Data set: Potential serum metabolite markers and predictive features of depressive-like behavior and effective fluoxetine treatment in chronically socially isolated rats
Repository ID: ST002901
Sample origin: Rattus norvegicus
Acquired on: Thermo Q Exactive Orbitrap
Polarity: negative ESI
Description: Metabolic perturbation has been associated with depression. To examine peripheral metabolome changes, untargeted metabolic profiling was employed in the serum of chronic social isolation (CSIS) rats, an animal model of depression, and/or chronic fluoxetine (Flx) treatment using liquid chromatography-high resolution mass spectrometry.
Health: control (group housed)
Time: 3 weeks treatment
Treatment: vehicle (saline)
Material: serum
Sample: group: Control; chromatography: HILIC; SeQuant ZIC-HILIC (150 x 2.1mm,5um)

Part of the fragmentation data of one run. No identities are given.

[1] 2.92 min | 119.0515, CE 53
1) 72.9933|100%
2) 75.0090|80%
3) 119.0509|28%
4) 73.0296|13%
5) 93.0352|3%

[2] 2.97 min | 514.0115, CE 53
1) 193.0512|100%
2) 160.0417|85%
3) 134.0387|63%
4) 273.0075|30%
5) 178.0276|28%
6) 149.0613|23%
7) 133.0309|19%
8) 455.9724|16%
9) 82.8836|15%

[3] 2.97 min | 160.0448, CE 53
1) 160.0417|100%
2) 92.0513|3%
3) 118.0314|3%
4) 116.0521|3%
5) 58.0297|2%

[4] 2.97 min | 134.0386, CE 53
1) 91.9768|100%
2) 65.2517|87%
3) 52.5422|72%

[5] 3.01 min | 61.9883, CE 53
1) 61.9883|100%

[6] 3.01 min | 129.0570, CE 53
1) 91.9758|100%
2) 85.0494|58%
3) 85.0301|55%
4) 104.0129|51%

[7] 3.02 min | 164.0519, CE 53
1) 120.0546|100%
2) 72.8458|61%
3) 125.3719|60%
4) 119.0173|56%
5) 53.5402|46%
6) 51.3513|45%

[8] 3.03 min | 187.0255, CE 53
1) 129.0205|100%
2) 99.0097|47%
3) 115.9216|40%
4) 109.0311|22%
5) 119.1335|18%

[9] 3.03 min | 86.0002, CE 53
1) 86.0002|100%
2) 66.8408|21%
3) 50.5056|18%
4) 71.0592|18%
5) 53.2769|17%
6) 62.2242|16%

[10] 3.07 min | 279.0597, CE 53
1) 128.0368|100%
2) 279.0597|33%
3) 201.0596|12%
4) 113.9211|11%
5) 59.9509|10%

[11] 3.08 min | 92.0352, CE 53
1) 92.0353|100%
2) 76.4218|36%
3) 82.6034|34%
4) 65.4187|30%
5) 66.3420|28%
6) 50.8620|28%
7) 74.3978|27%

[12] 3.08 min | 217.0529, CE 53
1) 115.0224|100%
2) 217.0528|63%
3) 133.0715|18%
4) 87.9907|14%

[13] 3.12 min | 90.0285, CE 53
1) 90.0285|100%
2) 70.7290|3%
3) 72.4540|2%
4) 74.7348|2%
5) 57.5525|2%
6) 59.7634|2%
7) 56.0874|2%

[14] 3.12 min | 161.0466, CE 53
1) 161.0466|100%
2) 101.0260|41%
3) 143.0353|40%
4) 137.1324|27%

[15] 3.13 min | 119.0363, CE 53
1) 72.9934|100%
2) 85.6653|96%
3) 59.7838|89%
4) 104.2188|88%
5) 88.9950|85%
6) 50.3490|79%

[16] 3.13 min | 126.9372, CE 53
1) 91.9744|100%
2) 57.1547|50%
3) 94.6096|48%
4) 51.5500|47%
5) 56.7957|44%
6) 52.7448|38%

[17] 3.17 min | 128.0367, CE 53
1) 128.0368|100%
2) 82.0303|3%
3) 84.0459|1%
4) 91.9768|1%
5) 56.0684|1%

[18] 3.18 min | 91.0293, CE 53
1) 91.0292|100%
2) 85.5840|17%
3) 70.2185|16%
4) 55.4763|15%
5) 82.4248|14%

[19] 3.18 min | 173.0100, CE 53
1) 111.0101|100%
2) 86.7005|24%
3) 80.7537|24%
4) 84.6175|23%
5) 61.8939|22%
6) 76.5765|22%

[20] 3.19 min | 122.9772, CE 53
1) 79.9577|100%
2) 122.9772|34%
3) 94.9821|13%
4) 94.3004|8%
5) 74.1767|7%

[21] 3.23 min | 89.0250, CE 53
1) 89.0252|100%
2) 71.0141|3%
3) 87.0095|1%

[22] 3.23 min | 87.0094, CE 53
1) 87.0094|100%
2) 80.4451|16%
3) 57.8662|16%
4) 71.6759|14%
5) 70.3124|14%
6) 70.4859|13%

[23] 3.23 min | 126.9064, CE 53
1) 126.9064|100%
2) 91.9757|1%

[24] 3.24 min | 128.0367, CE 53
1) 88.3546|100%
2) 107.1139|99%
3) 81.3587|84%
4) 58.4617|84%
5) 59.1952|80%
6) 84.8077|79%
7) 65.5199|73%
8) 51.1075|72%

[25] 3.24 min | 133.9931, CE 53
1) 80.9655|100%
2) 79.9577|19%
3) 133.9931|17%
4) 86.8633|6%

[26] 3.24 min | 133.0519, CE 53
1) 133.0517|100%
2) 91.9755|95%
3) 72.9935|55%

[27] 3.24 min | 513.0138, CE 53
1) 119.0517|100%
2) 91.9729|63%
3) 165.0565|59%
4) 79.9579|51%
5) 121.0674|51%
6) 245.0129|48%
7) 513.0132|47%
8) 91.9778|40%
9) 487.8851|37%
10) 134.8555|34%
11) 101.9669|32%

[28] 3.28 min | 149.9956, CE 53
1) 149.9957|100%
2) 106.0057|89%
3) 52.4662|48%

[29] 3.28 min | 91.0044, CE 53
1) 80.7115|100%
2) 63.7750|91%
3) 80.0542|90%
4) 72.7519|86%

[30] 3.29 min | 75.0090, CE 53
1) 75.0089|100%
2) 65.6150|35%
3) 66.0902|33%
4) 62.1915|26%

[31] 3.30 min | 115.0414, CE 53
1) 91.9730|100%
2) 91.9781|50%
3) 87.7356|49%
4) 85.3021|39%
5) 55.9410|38%

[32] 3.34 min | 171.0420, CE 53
1) 100.0413|100%
2) 91.9758|52%
3) 163.9806|31%
4) 103.1064|24%

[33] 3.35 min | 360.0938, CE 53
1) 61.9882|100%
2) 190.8880|55%
3) 190.8407|48%
4) 253.1731|43%
5) 136.0950|39%

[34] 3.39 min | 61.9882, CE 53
1) 61.9883|100%

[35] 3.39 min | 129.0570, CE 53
1) 91.9737|100%
2) 84.9439|59%
3) 129.0573|39%

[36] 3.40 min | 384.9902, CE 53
1) 126.9066|100%
2) 382.7525|36%
3) 106.2335|33%
4) 78.3824|32%
5) 136.2982|31%
6) 53.9314|29%
7) 55.7735|28%
8) 57.2600|26%

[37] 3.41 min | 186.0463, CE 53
1) 114.0258|100%
2) 186.0465|89%
3) 76.0500|11%
4) 89.3649|11%
5) 75.8390|10%
6) 54.3205|9%
7) 50.7988|9%

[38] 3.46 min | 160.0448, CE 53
1) 58.0297|100%
2) 132.9034|47%
3) 101.0438|36%

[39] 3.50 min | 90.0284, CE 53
1) 90.0286|100%
2) 72.0174|4%
3) 88.0130|2%
4) 51.9108|1%

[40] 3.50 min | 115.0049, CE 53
1) 71.0140|100%
2) 97.9324|29%
3) 77.9688|24%

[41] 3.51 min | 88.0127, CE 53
1) 88.0127|100%
2) 65.9130|29%

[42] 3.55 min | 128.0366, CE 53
1) 128.0368|100%
2) 82.0300|3%
3) 84.0461|1%

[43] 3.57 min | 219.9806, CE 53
1) 94.0388|100%
2) 138.0291|29%
3) 93.0355|25%
4) 219.9805|7%
5) 96.0433|5%
6) 140.0336|4%
7) 98.9568|3%
8) 66.0431|2%
9) 81.9536|2%

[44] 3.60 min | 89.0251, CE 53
1) 89.0251|100%
2) 71.0139|3%
3) 87.0096|1%
4) 86.0569|1%
5) 51.0035|1%

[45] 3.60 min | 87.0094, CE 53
1) 87.0094|100%
2) 59.0138|10%
3) 59.9851|6%
4) 74.9788|5%
5) 50.0550|5%

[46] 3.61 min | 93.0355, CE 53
1) 93.0355|100%
2) 65.0397|6%
3) 75.0244|1%
4) 65.0145|1%

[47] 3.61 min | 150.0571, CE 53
1) 93.0354|100%
2) 150.0566|32%
3) 106.0059|9%
4) 118.0313|7%
5) 66.0049|4%

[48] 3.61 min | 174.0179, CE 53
1) 94.0388|100%
2) 79.9578|44%
3) 91.9741|35%
4) 91.0524|19%
5) 54.9319|16%

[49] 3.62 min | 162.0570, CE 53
1) 162.0572|100%
2) 134.0260|23%
3) 78.0351|15%
4) 134.0633|10%

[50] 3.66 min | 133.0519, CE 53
1) 133.0521|100%
2) 77.0229|41%
3) 101.8860|40%
4) 83.0155|39%
5) 53.0169|35%

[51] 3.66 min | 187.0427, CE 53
1) 115.0222|100%
2) 187.0426|59%
3) 71.0140|6%
4) 91.9767|2%

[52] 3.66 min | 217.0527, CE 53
1) 93.0354|100%
2) 137.0257|32%
3) 96.9610|4%
4) 65.0396|3%

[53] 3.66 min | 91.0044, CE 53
1) 87.8812|100%
2) 54.0793|85%
3) 67.9660|81%

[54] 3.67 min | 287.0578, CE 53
1) 115.0223|100%
2) 287.0582|56%
3) 262.2123|14%
4) 140.1476|13%
5) 69.9896|10%
6) 66.0207|9%

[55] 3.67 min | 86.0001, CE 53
1) 86.0001|100%
2) 67.1150|23%
3) 70.9708|22%
4) 59.9097|19%
5) 61.7082|18%
6) 53.8068|16%
7) 61.8783|16%

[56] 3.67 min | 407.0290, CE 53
1) 93.0355|100%
2) 137.0256|48%
3) 216.9816|31%
4) 80.8993|14%
5) 393.2221|13%
6) 93.0734|12%
7) 54.0283|10%

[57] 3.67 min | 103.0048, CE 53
1) 59.0137|100%
2) 57.0343|57%
3) 73.0296|28%
4) 82.0782|17%

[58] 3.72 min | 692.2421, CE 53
1) 93.0354|100%
2) 137.0255|21%
3) 216.9816|7%
4) 96.9606|4%
5) 228.7721|4%
6) 625.4267|3%
7) 471.2538|3%
8) 79.9574|3%
9) 105.0482|3%
10) 159.1190|3%
11) 64.0565|2%

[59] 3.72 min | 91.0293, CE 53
1) 91.0294|100%
2) 60.2340|19%
3) 73.1363|18%
4) 79.3374|17%
5) 60.4944|15%
6) 56.6825|15%
7) 59.3484|14%

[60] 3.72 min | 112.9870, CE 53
1) 68.9958|100%
2) 66.9946|13%
3) 93.1125|12%
4) 107.0902|12%

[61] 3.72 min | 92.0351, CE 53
1) 92.0355|100%
2) 54.2903|22%
3) 53.4271|21%
4) 53.8207|18%

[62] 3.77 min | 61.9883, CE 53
1) 61.9883|100%

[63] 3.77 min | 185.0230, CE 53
1) 63.7782|100%
2) 87.9449|99%
3) 109.2605|92%
4) 96.1056|88%
5) 50.8690|79%

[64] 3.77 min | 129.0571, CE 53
1) 99.0100|100%
2) 86.1885|51%
3) 65.8862|47%
4) 71.4150|41%

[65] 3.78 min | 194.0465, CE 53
1) 79.9580|100%
2) 100.0055|48%
3) 93.0352|43%
4) 94.0386|43%
5) 91.9724|42%
6) 122.8721|39%
7) 54.0235|29%

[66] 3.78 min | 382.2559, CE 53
1) 61.9883|100%
2) 250.8855|7%
3) 349.6540|6%
4) 69.9256|6%

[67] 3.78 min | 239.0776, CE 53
1) 145.4378|100%
2) 141.2164|96%
3) 118.1799|76%
4) 120.3536|74%
5) 53.4519|71%
6) 82.8716|70%
7) 52.5978|60%

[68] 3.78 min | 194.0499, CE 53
1) 79.9578|100%
2) 93.0355|57%
3) 194.0498|49%
4) 100.0051|33%
5) 74.0250|23%
6) 106.9821|9%
7) 80.9657|6%
8) 150.0565|4%
9) 173.8106|4%
10) 155.0752|3%
11) 80.9957|3%

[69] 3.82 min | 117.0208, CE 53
1) 73.0296|100%
2) 99.9266|38%
3) 52.0498|12%

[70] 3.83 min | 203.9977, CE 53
1) 124.0417|100%
2) 96.0464|40%
3) 203.9976|20%
4) 76.9935|5%
5) 65.8816|5%

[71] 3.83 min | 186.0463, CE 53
1) 114.0258|100%
2) 186.0467|70%
3) 91.9745|9%
4) 71.0141|9%
5) 60.9148|8%

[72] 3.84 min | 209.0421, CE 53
1) 160.0120|100%
2) 78.9827|100%
3) 163.8105|97%
4) 107.8725|90%
5) 104.0144|90%
6) 96.0273|87%

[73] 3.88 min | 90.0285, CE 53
1) 90.0285|100%
2) 72.0172|4%
3) 69.6215|3%
4) 65.5556|3%
5) 87.2354|3%
6) 50.8456|3%

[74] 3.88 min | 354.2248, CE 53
1) 61.9883|100%

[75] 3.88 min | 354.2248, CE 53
1) 61.9883|100%
2) 91.9732|6%
3) 270.6248|5%
4) 79.5689|5%
5) 77.3981|5%
6) 152.0112|5%
7) 90.4353|5%
8) 50.1172|4%

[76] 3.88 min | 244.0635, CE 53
1) 115.0222|100%
2) 244.0632|31%
3) 115.0297|14%
4) 99.9270|12%
5) 129.8680|7%
6) 127.0660|7%
7) 89.8636|6%

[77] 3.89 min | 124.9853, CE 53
1) 61.9882|100%
2) 65.6679|4%
3) 70.2202|4%
4) 65.2402|3%

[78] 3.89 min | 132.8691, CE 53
1) 132.8690|100%
2) 83.6485|18%
3) 62.9543|17%
4) 56.5197|16%
5) 53.5870|15%
6) 75.4770|15%
7) 116.6423|14%
8) 55.5146|14%

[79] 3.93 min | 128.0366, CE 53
1) 128.0367|100%
2) 117.3517|26%
3) 68.8778|23%
4) 66.3803|23%
5) 118.8856|22%
6) 120.5569|22%
7) 77.1961|21%
8) 116.6375|21%
9) 119.4806|21%
10) 76.7088|20%
11) 98.9426|20%

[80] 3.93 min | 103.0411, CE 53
1) 59.0136|100%
2) 103.0413|60%
3) 73.0297|36%
4) 61.9882|31%
5) 57.0344|29%

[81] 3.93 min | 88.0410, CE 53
1) 88.0411|100%
2) 69.9604|14%
3) 80.5161|13%
4) 54.5248|11%

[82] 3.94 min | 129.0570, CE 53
1) 88.0411|100%
2) 91.9735|22%
3) 72.7369|21%
4) 74.3766|21%
5) 108.6839|20%
6) 92.7071|20%
7) 97.5306|18%
8) 55.7210|18%

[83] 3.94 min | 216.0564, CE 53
1) 114.0259|100%
2) 216.0562|65%
3) 140.1013|13%
4) 91.9757|12%
5) 72.9732|11%

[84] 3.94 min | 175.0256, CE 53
1) 87.0096|100%
2) 58.3130|54%
3) 76.0485|53%
4) 127.9126|53%
5) 55.5027|45%

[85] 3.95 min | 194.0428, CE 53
1) 79.9577|100%
2) 106.9820|10%
3) 80.9656|10%
4) 128.0735|2%

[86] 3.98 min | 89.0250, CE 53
1) 89.0251|100%
2) 71.0139|3%
3) 87.0094|2%

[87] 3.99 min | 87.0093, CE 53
1) 87.0096|100%

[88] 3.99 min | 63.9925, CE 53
1) 63.9926|100%
2) 60.9286|1%
3) 60.2195|1%
4) 50.2615|1%
5) 58.5037|1%
6) 61.5024|1%

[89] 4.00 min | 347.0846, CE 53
1) 61.9884|100%
2) 222.8853|52%
3) 228.8526|52%
4) 272.8963|49%
5) 67.9881|45%

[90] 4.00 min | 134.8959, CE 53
1) 134.8959|100%
2) 99.9268|47%
3) 130.0852|26%
4) 119.0148|21%

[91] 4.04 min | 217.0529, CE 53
1) 115.0222|100%
2) 217.0529|83%
3) 93.0355|59%
4) 137.0256|21%
5) 145.0330|5%
6) 71.0140|3%
7) 61.0099|3%
8) 101.0061|3%
9) 205.0504|3%
10) 180.0782|2%
